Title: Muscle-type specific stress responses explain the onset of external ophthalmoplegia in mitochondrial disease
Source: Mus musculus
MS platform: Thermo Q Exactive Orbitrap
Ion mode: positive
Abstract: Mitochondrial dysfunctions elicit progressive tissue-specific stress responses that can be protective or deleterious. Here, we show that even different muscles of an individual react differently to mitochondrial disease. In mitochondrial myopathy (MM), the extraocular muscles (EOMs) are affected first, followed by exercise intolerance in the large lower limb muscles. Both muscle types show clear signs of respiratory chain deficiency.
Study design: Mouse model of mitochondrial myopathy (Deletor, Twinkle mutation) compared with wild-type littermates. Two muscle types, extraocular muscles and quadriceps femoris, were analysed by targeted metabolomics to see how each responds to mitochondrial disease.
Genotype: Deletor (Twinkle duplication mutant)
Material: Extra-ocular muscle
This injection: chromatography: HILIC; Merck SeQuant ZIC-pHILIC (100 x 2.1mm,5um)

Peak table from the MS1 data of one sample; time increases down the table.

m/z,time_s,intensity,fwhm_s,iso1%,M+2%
280.154,270,1.0e5,11,-,-
121.086,270,9.8e4,8,-,-
88.076,271,9.4e5,165,-,-
128.071,271,2.7e5,34,-,-
109.032,271,1.4e5,13,-,-
151.061,271,1.3e5,12,-,-
99.092,271,1.2e5,28,-,-
242.150,271,1.2e5,8,-,-
155.070,271,1.0e5,34,-,-
134.060,273,1.8e6,12,9,-
195.123,273,8.9e5,33,-,-
270.316,273,5.8e5,21,19,-
203.091,273,2.1e5,16,-,-
472.202,273,1.6e5,14,-,-
185.081,273,1.6e5,18,-,-
327.122,273,1.4e5,16,-,-
191.128,273,9.7e4,15,-,-
148.043,273,9.4e4,16,-,-
332.331,274,1.5e6,37,27,-
338.342,274,5.4e5,58,-,-
117.066,274,4.3e5,9,-,-
222.170,274,2.1e5,21,-,-
121.051,274,1.8e5,9,-,-
111.055,274,1.5e5,12,-,-
160.076,274,1.5e5,28,-,-
279.159,274,1.4e5,21,-,-
155.107,274,1.3e5,39,-,-
172.170,274,1.2e5,25,-,-
221.154,274,1.2e5,23,-,-
74.060,275,1.1e6,15,-,-
162.076,275,6.2e5,18,-,-
160.097,275,5.7e5,21,-,-
200.165,275,5.1e5,33,-,-
178.107,275,4.2e5,11,-,-
217.118,275,3.4e5,20,-,-
241.143,275,1.5e5,25,-,-
252.109,275,1.3e5,13,-,-
118.082,275,1.2e5,26,-,-
87.055,275,1.0e5,11,-,-
235.154,275,1.0e5,14,-,-
